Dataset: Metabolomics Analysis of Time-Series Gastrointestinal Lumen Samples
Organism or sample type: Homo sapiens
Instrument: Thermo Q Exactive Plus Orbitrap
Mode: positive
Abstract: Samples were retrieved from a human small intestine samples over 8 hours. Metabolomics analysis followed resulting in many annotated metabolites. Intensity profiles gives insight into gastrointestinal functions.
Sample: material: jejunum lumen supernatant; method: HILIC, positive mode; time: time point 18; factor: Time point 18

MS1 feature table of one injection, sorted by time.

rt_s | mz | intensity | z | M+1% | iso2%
138 | 134.0815 | 2.8e5 | - | - | -
138 | 74.0966 | 2.0e6 | - | - | -
138 | 77.0387 | 1.7e6 | - | - | -
139 | 214.0344 | 6.1e5 | - | - | -
139 | 92.0371 | 3.5e5 | - | - | -
139 | 123.1000 | 1.2e6 | - | - | -
139 | 74.0966 | 2.0e6 | - | - | -
140 | 77.0387 | 1.5e6 | - | - | -
140 | 235.1809 | 3.0e5 | 1 | 11 | -
140 | 107.9670 | 2.2e5 | - | - | -
140 | 86.0602 | 6.1e5 | - | - | -
140 | 214.1497 | 4.7e5 | - | - | -
140 | 146.0815 | 3.6e5 | - | - | -
140 | 369.3847 | 1.7e5 | - | - | -
141 | 101.0793 | 5.5e5 | - | - | -
141 | 60.0447 | 8.7e5 | - | - | -
142 | 61.0400 | 5.1e5 | - | - | -
142 | 158.1908 | 3.7e5 | 1 | 17 | -
142 | 99.0919 | 1.8e5 | - | - | -
143 | 77.0387 | 1.6e6 | - | - | -
143 | 144.1750 | 2.0e5 | - | - | -
143 | 60.0447 | 8.7e5 | - | - | -
144 | 74.0966 | 2.0e6 | - | - | -
144 | 77.0387 | 1.8e6 | - | - | -
144 | 61.0400 | 5.5e5 | - | - | -
145 | 180.1023 | 9.0e5 | 1 | 11 | -
145 | 60.0447 | 9.2e5 | - | - | -
145 | 214.1443 | 3.7e5 | - | - | -
145 | 160.0972 | 3.2e5 | - | - | -
145 | 214.1510 | 3.0e5 | - | - | -
145 | 120.0811 | 2.1e5 | - | - | -
146 | 74.0966 | 2.1e6 | - | - | -
146 | 77.0386 | 1.7e6 | - | - | -
146 | 89.0599 | 2.2e5 | - | - | -
146 | 79.0214 | 2.3e5 | - | - | -
147 | 88.1123 | 9.0e5 | - | - | -
147 | 77.0387 | 1.7e6 | 1 | 8 | -
147 | 153.0662 | 8.7e5 | - | - | -
148 | 72.0810 | 1.9e5 | - | - | -
148 | 88.1123 | 8.5e5 | - | - | -
148 | 74.0966 | 2.1e6 | - | - | -
148 | 60.0447 | 8.1e5 | - | - | -
149 | 103.9558 | 2.1e5 | - | - | -
149 | 88.1123 | 8.8e5 | - | - | -
149 | 74.0966 | 2.0e6 | - | - | -
149 | 198.1817 | 1.8e5 | - | - | -
149 | 214.1508 | 3.1e5 | - | - | -
150 | 74.0967 | 1.9e6 | - | - | -
150 | 92.0371 | 3.0e5 | - | - | -
150 | 88.1123 | 8.8e5 | - | - | -
150 | 214.1447 | 4.9e5 | - | - | -
151 | 123.1003 | 7.8e5 | - | - | -
151 | 74.0966 | 2.1e6 | - | - | -
151 | 102.1280 | 1.4e6 | - | - | -
151 | 430.3903 | 3.1e5 | - | - | -
151 | 214.0311 | 5.6e5 | - | - | -
151 | 214.1092 | 2.5e5 | - | - | -
152 | 95.0493 | 4.0e5 | 1 | 7 | -
152 | 124.0872 | 3.9e5 | - | - | -
152 | 72.0810 | 2.2e5 | - | - | -
152 | 74.0966 | 2.1e6 | - | - | -
152 | 123.1000 | 9.5e5 | - | - | -
153 | 144.9825 | 1.6e6 | - | - | -
153 | 61.0400 | 5.7e5 | - | - | -
154 | 88.1123 | 9.3e5 | - | - | -
154 | 101.0793 | 6.2e5 | - | - | -
154 | 142.0041 | 1.9e5 | - | - | -
155 | 214.1471 | 5.9e5 | - | - | -
155 | 95.0494 | 4.1e5 | - | - | -
155 | 416.3171 | 1.9e5 | - | - | -
155 | 214.1441 | 3.6e5 | - | - | -
155 | 77.0387 | 1.6e6 | - | - | -
155 | 214.0360 | 4.5e5 | - | - | -
156 | 402.3587 | 3.8e5 | 1 | 24 | -
157 | 432.3886 | 2.5e5 | - | - | -
157 | 101.0793 | 6.4e5 | - | - | -
157 | 74.0966 | 2.1e6 | - | - | -
158 | 96.0446 | 6.8e5 | - | - | -
158 | 88.1123 | 8.6e5 | - | - | -
158 | 60.0447 | 8.6e5 | - | - | -
159 | 74.0966 | 1.8e6 | - | - | -
159 | 77.0387 | 1.6e6 | - | - | -
159 | 102.1280 | 1.4e6 | - | - | -
160 | 214.1436 | 3.1e5 | - | - | -
160 | 142.1594 | 2.8e5 | - | - | -
161 | 74.0965 | 2.1e6 | - | - | -
161 | 61.0400 | 5.5e5 | - | - | -
161 | 74.0966 | 2.1e6 | - | - | -
161 | 97.0480 | 3.0e5 | - | - | -
162 | 200.0743 | 1.7e5 | - | - | -
162 | 214.0675 | 1.8e5 | - | - | -
163 | 123.1002 | 7.1e5 | - | - | -
164 | 214.1482 | 5.7e5 | - | - | -
164 | 141.0007 | 2.5e6 | 1 | 7 | -
164 | 77.0387 | 1.8e6 | 1 | 7 | -
165 | 174.0917 | 3.2e5 | - | - | -
165 | 101.0793 | 6.1e5 | - | - | -
165 | 214.1505 | 2.7e5 | - | - | -
165 | 571.3140 | 2.5e5 | - | - | -
165 | 198.1772 | 2.1e5 | - | - | -
165 | 92.0371 | 3.6e5 | - | - | -
166 | 570.3109 | 7.1e5 | - | - | -
166 | 293.1866 | 3.9e5 | 1 | 22 | -
166 | 96.0446 | 1.1e6 | - | - | -
166 | 88.1123 | 8.2e5 | - | - | -
167 | 74.0966 | 1.9e6 | - | - | -
167 | 72.0809 | 1.9e5 | - | - | -
167 | 88.1123 | 8.9e5 | - | - | -
167 | 61.0400 | 5.3e5 | - | - | -
167 | 77.0387 | 1.7e6 | 1 | 8 | -
168 | 186.1130 | 5.6e5 | 1 | 11 | -
168 | 144.9825 | 1.5e6 | - | - | -
168 | 199.1082 | 1.9e5 | - | - | -
169 | 74.0966 | 2.1e6 | - | - | -
169 | 214.1441 | 3.9e5 | - | - | -
170 | 214.0301 | 4.5e5 | 1 | 16 | -
170 | 102.1281 | 1.2e6 | - | - | -
170 | 214.0710 | 2.8e5 | - | - | -
170 | 61.0399 | 6.1e5 | - | - | -
170 | 74.0966 | 2.1e6 | - | - | -
170 | 125.0712 | 1.7e5 | - | - | -
171 | 77.0388 | 1.7e6 | 1 | 8 | -
171 | 102.1280 | 1.4e6 | - | - | -
171 | 88.1123 | 9.6e5 | - | - | -
171 | 214.1467 | 6.2e5 | - | - | -
171 | 214.0366 | 2.6e5 | - | - | -
171 | 142.0041 | 1.8e5 | - | - | -
171 | 214.1501 | 4.8e5 | - | - | -
171 | 60.0447 | 9.3e5 | - | - | -
171 | 92.0371 | 2.9e5 | - | - | -
172 | 72.0809 | 1.8e5 | - | - | -
172 | 95.0494 | 3.3e5 | - | - | -
173 | 142.0040 | 1.8e5 | - | - | -
174 | 86.0602 | 3.9e5 | - | - | -
174 | 194.0818 | 9.2e5 | 1 | 12 | -
175 | 74.0966 | 1.9e6 | - | - | -
175 | 214.0326 | 6.2e5 | - | - | -
175 | 62.0433 | 1.7e6 | - | - | -
175 | 102.1279 | 1.3e6 | - | - | -
175 | 86.0602 | 6.1e5 | - | - | -
175 | 184.0609 | 4.4e5 | - | - | -
175 | 198.1283 | 2.5e5 | - | - | -
176 | 534.3471 | 1.1e6 | - | - | -
176 | 274.1227 | 2.4e6 | - | - | -
176 | 447.3478 | 2.1e5 | 1 | 21 | -
177 | 62.0433 | 1.8e6 | - | - | -
177 | 62.0370 | 1.3e6 | - | - | -
177 | 150.0587 | 6.5e5 | - | - | -
177 | 535.3507 | 3.4e5 | - | - | -
177 | 275.1262 | 2.6e5 | - | - | -
178 | 274.2748 | 6.0e5 | 1 | 23 | -
178 | 398.3750 | 3.7e5 | 1 | 27 | -
178 | 481.2991 | 2.0e5 | - | - | -
178 | 214.0353 | 4.2e5 | - | - | -
178 | 72.0809 | 1.8e5 | - | - | -
179 | 182.1908 | 1.9e6 | 1 | 13 | -
179 | 102.1280 | 1.5e6 | - | - | -
179 | 162.0553 | 4.9e5 | - | - | -
179 | 100.1123 | 1.8e5 | - | - | -
181 | 214.0333 | 5.9e5 | - | - | -
181 | 116.1436 | 2.7e5 | - | - | -
182 | 60.0447 | 8.8e5 | - | - | -
183 | 214.1446 | 3.5e5 | - | - | -
183 | 570.3109 | 1.0e6 | 1 | 44 | -
183 | 88.1122 | 8.7e5 | - | - | -
183 | 198.1816 | 2.3e5 | - | - | -
184 | 92.0371 | 3.7e5 | - | - | -
184 | 74.0966 | 1.9e6 | - | - | -
185 | 207.1786 | 3.2e5 | - | - | -
185 | 198.1772 | 2.0e5 | - | - | -
185 | 74.0966 | 1.9e6 | - | - | -
185 | 146.9807 | 7.1e5 | - | - | -
185 | 77.0387 | 1.7e6 | - | - | -
185 | 88.1122 | 8.6e5 | - | - | -
185 | 135.1019 | 8.3e5 | - | - | -
185 | 242.0124 | 5.7e5 | - | - | -
186 | 101.0793 | 6.1e5 | - | - | -
187 | 279.1710 | 4.1e5 | 1 | 19 | -
187 | 432.3885 | 1.9e5 | - | - | -
187 | 214.1448 | 5.2e5 | - | - | -
188 | 60.0447 | 8.4e5 | - | - | -
188 | 214.1481 | 5.9e5 | 1 | 12 | -
188 | 214.0634 | 1.8e5 | - | - | -
189 | 60.0447 | 8.3e5 | - | - | -
189 | 214.0300 | 4.8e5 | - | - | -
189 | 214.1449 | 4.4e5 | - | - | -
189 | 431.3851 | 7.7e5 | - | - | -
189 | 95.0493 | 4.3e5 | - | - | -
189 | 60.0447 | 7.9e5 | - | - | -
189 | 214.0350 | 4.7e5 | 1 | 7 | -
190 | 77.0387 | 1.8e6 | 1 | 9 | -
190 | 89.0599 | 1.9e5 | - | - | -
190 | 74.0966 | 1.8e6 | - | - | -
191 | 61.0400 | 1.5e6 | - | - | -
192 | 60.0447 | 7.8e5 | - | - | -
192 | 74.0966 | 1.9e6 | - | - | -
192 | 61.0400 | 1.4e6 | - | - | -
193 | 123.1004 | 7.3e5 | - | - | -
193 | 74.0966 | 1.8e6 | - | - | -
193 | 60.0447 | 7.5e5 | - | - | -
193 | 61.0400 | 1.2e6 | - | - | -
193 | 88.1122 | 8.8e5 | - | - | -
193 | 214.0327 | 6.7e5 | - | - | -
193 | 105.0337 | 1.9e5 | - | - | -
194 | 101.0793 | 5.8e5 | - | - | -
194 | 180.0659 | 2.6e5 | - | - | -
194 | 224.0302 | 1.9e5 | - | - | -
194 | 214.1506 | 4.0e5 | 1 | 11 | -
194 | 111.0919 | 2.5e5 | - | - | -
195 | 88.1123 | 8.8e5 | - | - | -
196 | 214.0806 | 1.3e6 | - | - | -
196 | 214.0745 | 4.6e5 | - | - | -
196 | 198.1773 | 2.8e5 | - | - | -
196 | 74.0966 | 1.9e6 | - | - | -
196 | 102.1280 | 1.4e6 | - | - | -
197 | 214.0324 | 5.8e5 | - | - | -
197 | 77.0387 | 1.5e6 | - | - | -
197 | 426.3587 | 3.3e5 | 1 | 31 | -
198 | 163.1332 | 1.1e6 | - | - | -
198 | 142.0041 | 1.8e5 | - | - | -
199 | 91.0694 | 2.0e6 | - | - | -
199 | 149.1368 | 4.2e5 | - | - | -
199 | 214.1503 | 5.1e5 | - | - | -
200 | 91.0694 | 2.1e6 | 1 | 5 | -
200 | 88.1123 | 8.5e5 | - | - | -
200 | 92.0371 | 2.2e5 | - | - | -
200 | 142.0041 | 1.9e5 | - | - | -
201 | 146.1179 | 1.1e6 | 1 | 11 | -
201 | 86.0966 | 2.2e5 | - | - | -
201 | 214.0710 | 2.6e5 | - | - | -
202 | 88.1123 | 9.0e5 | - | - | -
202 | 60.0447 | 8.5e5 | - | - | -
202 | 431.3847 | 6.7e5 | - | - | -
203 | 61.0400 | 8.5e5 | - | - | -
203 | 266.1028 | 3.6e5 | 1 | 20 | -
204 | 214.0945 | 2.2e6 | - | - | -
204 | 74.0966 | 2.0e6 | - | - | -
204 | 77.0388 | 1.6e6 | 1 | 9 | -
204 | 214.1458 | 6.1e5 | 1 | 11 | -
204 | 432.3878 | 2.4e5 | - | - | -
204 | 72.0809 | 2.0e5 | - | - | -
205 | 60.0447 | 7.8e5 | 1 | 3 | -
205 | 124.0872 | 4.5e5 | - | - | -
205 | 92.0371 | 2.3e5 | - | - | -
205 | 198.1772 | 2.2e5 | - | - | -
205 | 570.3108 | 2.0e5 | 1 | 38 | -
206 | 214.0297 | 4.4e5 | - | - | -
207 | 102.1280 | 1.4e6 | - | - | -
208 | 86.0602 | 2.3e5 | - | - | -
208 | 198.1816 | 1.8e5 | - | - | -
208 | 196.1660 | 2.9e5 | 1 | 21 | -
208 | 74.0966 | 1.9e6 | - | - | -
210 | 88.1123 | 9.0e5 | - | - | -
210 | 72.0810 | 1.9e5 | - | - | -
210 | 431.3926 | 1.3e6 | 1 | 31 | 6
210 | 214.1092 | 2.5e5 | - | - | -
210 | 241.0940 | 1.8e5 | - | - | -
211 | 151.0969 | 6.5e5 | - | - | -
211 | 214.1505 | 3.9e5 | - | - | -
212 | 77.0387 | 1.8e6 | 1 | 6 | -
213 | 214.1022 | 1.0e6 | - | - | -
213 | 123.1000 | 8.1e5 | - | - | -
213 | 214.0329 | 6.8e5 | - | - | -
213 | 60.0447 | 8.6e5 | - | - | -
213 | 534.3471 | 3.2e5 | - | - | -
214 | 80.0496 | 2.6e5 | - | - | -
214 | 61.0400 | 7.5e5 | - | - | -
214 | 101.0793 | 5.9e5 | 1 | 4 | -
214 | 92.0371 | 2.7e5 | - | - | -
216 | 72.0810 | 1.8e5 | - | - | -
216 | 60.0447 | 8.1e5 | - | - | -
217 | 259.2023 | 2.4e5 | - | - | -
217 | 74.0966 | 1.8e6 | - | - | -
217 | 116.1073 | 2.1e5 | - | - | -
218 | 74.0966 | 1.8e6 | - | - | -
218 | 220.1185 | 1.7e6 | - | - | -
218 | 60.0447 | 8.4e5 | - | - | -
218 | 278.1506 | 1.8e5 | - | - | -
218 | 74.0967 | 1.7e6 | - | - | -
218 | 61.0400 | 6.6e5 | - | - | -
219 | 77.0387 | 1.5e6 | - | - | -
219 | 214.0357 | 4.0e5 | - | - | -
219 | 142.0041 | 1.8e5 | - | - | -
219 | 214.1486 | 5.6e5 | - | - | -
219 | 242.1004 | 3.6e5 | - | - | -
219 | 74.0966 | 1.8e6 | - | - | -
219 | 233.0929 | 2.3e5 | - | - | -
220 | 61.0400 | 7.1e5 | - | - | -
221 | 88.1123 | 9.1e5 | - | - | -
221 | 358.2961 | 8.6e5 | 1 | 22 | -
221 | 214.1452 | 4.8e5 | - | - | -
221 | 382.2963 | 3.3e5 | 1 | 24 | -
221 | 372.3118 | 2.8e5 | 1 | 31 | -
221 | 77.0387 | 1.7e6 | 1 | 7 | -
221 | 214.1023 | 1.0e6 | - | - | -
221 | 60.0447 | 8.6e5 | 1 | 4 | -
221 | 403.3623 | 1.6e6 | 1 | 25 | 5
221 | 356.2805 | 2.0e5 | 1 | 33 | -
222 | 101.0793 | 6.6e5 | - | - | -
223 | 431.3852 | 8.1e5 | - | - | -
223 | 370.2963 | 5.5e5 | - | - | -
223 | 74.0966 | 1.8e6 | - | - | -
225 | 214.0710 | 2.4e5 | - | - | -
225 | 103.1313 | 7.1e5 | - | - | -
225 | 60.0447 | 9.2e5 | - | - | -
225 | 139.0506 | 2.3e5 | - | - | -
226 | 72.0810 | 1.8e5 | - | - | -
227 | 103.1313 | 8.8e5 | - | - | -
228 | 74.0966 | 1.8e6 | - | - | -
228 | 77.0387 | 1.8e6 | 1 | 8 | -
228 | 88.1123 | 9.5e5 | - | - | -
228 | 142.0041 | 1.8e5 | - | - | -
229 | 150.0917 | 1.9e5 | - | - | -
229 | 92.0371 | 4.4e5 | - | - | -
229 | 139.0506 | 1.7e6 | 1 | 9 | -
229 | 124.0872 | 4.3e5 | - | - | -
229 | 492.2709 | 2.1e5 | - | - | -
230 | 88.1123 | 9.6e5 | - | - | -
230 | 60.0447 | 7.8e5 | 1 | 4 | -
231 | 368.2803 | 2.6e5 | 1 | 26 | -
232 | 118.0654 | 2.2e6 | - | - | -
232 | 198.1815 | 2.0e5 | - | - | -
232 | 88.1123 | 8.6e5 | - | - | -
233 | 77.0387 | 1.7e6 | 1 | 7 | -
233 | 382.2961 | 2.2e5 | - | - | -
233 | 358.2960 | 5.8e5 | - | - | -
233 | 479.3493 | 1.7e5 | 1 | 36 | -
233 | 460.2705 | 1.7e5 | - | - | -
234 | 188.1075 | 2.0e5 | - | - | -
235 | 356.2804 | 2.0e5 | 1 | 13 | -
235 | 470.2888 | 2.3e6 | 1 | 28 | -
235 | 375.3306 | 2.0e6 | 1 | 25 | 4
235 | 146.9807 | 6.8e5 | - | - | -
235 | 124.0872 | 4.3e5 | - | - | -
235 | 112.0743 | 2.1e5 | - | - | -
235 | 895.6064 | 1.8e5 | 1 | 68 | -
235 | 372.3116 | 1.7e5 | - | - | -
236 | 245.1866 | 1.7e5 | - | - | -
236 | 196.1659 | 2.4e5 | - | - | -
236 | 198.1816 | 2.0e5 | - | - | -
236 | 60.0447 | 9.0e5 | - | - | -
236 | 92.0371 | 2.8e5 | - | - | -
237 | 100.0780 | 1.8e5 | - | - | -
237 | 214.0312 | 5.2e5 | - | - | -
238 | 88.1122 | 9.3e5 | - | - | -
238 | 74.0966 | 1.7e6 | - | - | -
238 | 77.0387 | 1.7e6 | - | - | -
239 | 141.0007 | 2.4e6 | 1 | 8 | -
239 | 156.1388 | 1.8e5 | - | - | -
239 | 214.1502 | 4.2e5 | - | - | -
240 | 214.1478 | 6.0e5 | - | - | -
240 | 214.0301 | 5.2e5 | - | - | -
240 | 89.0599 | 2.0e5 | - | - | -
241 | 77.0387 | 1.5e6 | - | - | -
241 | 88.1123 | 9.5e5 | - | - | -
241 | 101.0793 | 6.1e5 | - | - | -
241 | 214.0340 | 5.6e5 | 1 | 12 | -
241 | 344.2805 | 3.9e5 | 1 | 22 | -
241 | 60.0447 | 8.5e5 | - | - | -
242 | 146.9807 | 7.7e5 | - | - | -
243 | 214.1444 | 3.9e5 | - | - | -
243 | 116.1436 | 2.2e5 | - | - | -
243 | 77.0387 | 1.8e6 | - | - | -
244 | 61.0400 | 6.5e5 | - | - | -
244 | 141.0007 | 2.4e6 | - | - | -
244 | 77.0388 | 1.7e6 | - | - | -
245 | 358.2710 | 2.8e5 | 1 | 13 | -
246 | 89.0599 | 1.9e5 | - | - | -
246 | 74.0966 | 1.7e6 | - | - | -
247 | 214.0306 | 5.2e5 | 1 | 9 | -
247 | 114.0916 | 4.6e5 | - | - | -
248 | 432.3886 | 2.5e5 | - | - | -
248 | 60.0447 | 8.2e5 | - | - | -
248 | 198.1816 | 1.9e5 | - | - | -
249 | 88.1123 | 9.5e5 | - | - | -
249 | 214.0356 | 3.7e5 | - | - | -
249 | 197.1672 | 2.2e5 | - | - | -
250 | 107.0705 | 1.8e5 | - | - | -
250 | 214.0322 | 6.7e5 | 1 | 11 | -
250 | 344.2806 | 3.7e5 | 1 | 26 | -
251 | 214.1435 | 2.4e5 | - | - | -
251 | 77.0387 | 1.9e6 | - | - | -
251 | 101.0793 | 5.8e5 | - | - | -
251 | 214.1502 | 4.5e5 | - | - | -
251 | 142.0042 | 1.7e5 | - | - | -
251 | 88.1123 | 1.0e6 | - | - | -
251 | 123.1004 | 7.4e5 | - | - | -
252 | 92.0371 | 3.1e5 | - | - | -
252 | 74.0966 | 1.8e6 | - | - | -
252 | 118.1229 | 2.1e5 | - | - | -
252 | 108.0810 | 1.7e5 | - | - | -
254 | 92.0371 | 3.0e5 | - | - | -
254 | 356.2804 | 2.6e5 | 1 | 25 | -
254 | 88.1123 | 9.8e5 | - | - | -
254 | 214.1058 | 4.3e5 | - | - | -
254 | 342.2648 | 4.2e5 | 1 | 19 | -
255 | 214.1462 | 6.0e5 | - | - | -
256 | 285.1244 | 6.3e5 | 1 | 17 | -
256 | 283.1084 | 2.6e5 | - | - | -
257 | 60.0447 | 8.7e5 | - | - | -
